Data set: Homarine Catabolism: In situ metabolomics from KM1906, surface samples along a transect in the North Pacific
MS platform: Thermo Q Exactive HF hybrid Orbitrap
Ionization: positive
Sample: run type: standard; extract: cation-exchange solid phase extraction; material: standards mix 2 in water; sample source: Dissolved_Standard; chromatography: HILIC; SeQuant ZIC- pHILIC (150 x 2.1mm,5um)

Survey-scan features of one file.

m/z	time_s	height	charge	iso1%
360.987	622	3.4e4	-	-
604.951	622	2.8e4	-	-
216.066	622	2.6e4	-	-
491.046	622	2.1e4	-	-
332.065	622	2.1e4	-	-
72.045	622	2.0e4	-	-
132.102	623	1.4e5	-	-
497.062	623	5.5e4	-	-
126.066	623	4.3e4	-	-
206.140	623	4.1e4	-	-
701.124	623	3.9e4	-	-
290.269	623	3.8e4	-	-
139.050	623	3.6e4	-	-
84.057	623	2.8e4	-	-
408.169	623	2.7e4	-	-
178.123	623	2.2e4	-	-
412.998	623	2.0e4	-	-
172.097	623	2.0e4	-	-
128.071	624	9.8e4	-	-
439.144	624	5.8e4	-	-
328.106	624	3.6e4	-	-
300.074	624	3.2e4	-	-
290.061	624	2.4e4	-	-
207.075	624	2.3e4	-	-
114.055	624	2.1e4	-	-
162.998	624	2.0e4	-	-
266.123	625	8.0e4	-	-
469.063	625	3.9e4	-	-
343.296	625	3.4e4	-	-
130.065	625	3.2e4	-	-
63.064	625	3.1e4	-	-
142.123	625	2.4e4	-	-
519.044	625	2.1e4	-	-
715.201	625	2.0e4	-	-
167.107	625	2.0e4	-	-
294.118	625	9.4e4	-	-
435.103	625	5.5e4	-	-
433.121	625	3.5e4	-	-
304.992	625	3.3e4	-	-
306.026	626	5.7e4	-	-
245.025	626	5.2e4	-	-
73.029	626	3.5e4	-	-
384.011	626	3.2e4	-	-
252.144	626	3.1e4	-	-
453.083	626	2.1e4	-	-
679.142	626	2.1e4	-	-
467.176	627	1.5e5	-	-
206.074	627	1.4e5	-	-
511.139	627	7.3e4	-	-
362.086	627	2.9e4	-	-
533.121	627	2.5e4	-	-
489.157	628	1.1e5	-	-
594.082	628	1.0e5	1	28
278.160	628	3.4e4	-	-
67.042	628	3.1e4	-	-
122.097	628	2.2e4	-	-
550.118	629	1.3e5	-	-
197.140	629	6.1e4	-	-
142.050	629	5.7e4	-	-
735.066	629	5.4e4	-	-
491.110	629	4.2e4	-	-
447.081	629	3.3e4	-	-
219.086	629	2.7e4	-	-
483.140	629	2.6e4	-	-
340.348	629	2.0e4	-	-
284.044	630	8.0e4	-	-
445.193	630	7.7e4	-	-
308.134	630	7.6e4	-	-
120.037	630	6.4e4	-	-
173.081	630	4.2e4	-	-
268.067	630	3.8e4	-	-
153.066	630	2.8e4	-	-
792.206	630	2.6e4	-	-
105.055	631	1.5e5	-	-
170.092	631	1.3e5	-	-
432.119	631	1.2e5	-	-
691.102	631	8.2e4	1	30
391.112	631	6.4e4	-	-
224.102	631	5.4e4	-	-
126.103	631	3.8e4	-	-
468.178	631	3.6e4	-	-
121.570	631	3.1e4	-	-
588.066	631	2.9e4	-	-
503.234	631	2.8e4	-	-
123.067	631	2.3e4	-	-
242.126	632	1.5e5	-	-
586.177	632	1.2e5	-	-
409.063	632	9.8e4	-	-
424.032	632	9.1e4	-	-
236.149	632	9.0e4	-	-
446.014	632	8.7e4	-	-
608.159	632	6.5e4	-	-
616.064	632	4.1e4	-	-
573.104	632	4.0e4	-	-
551.121	632	3.0e4	-	-
353.936	632	2.2e4	-	-
236.113	633	7.0e4	-	-
713.084	633	7.0e4	-	-
109.076	633	6.3e4	-	-
490.161	633	3.0e4	-	-
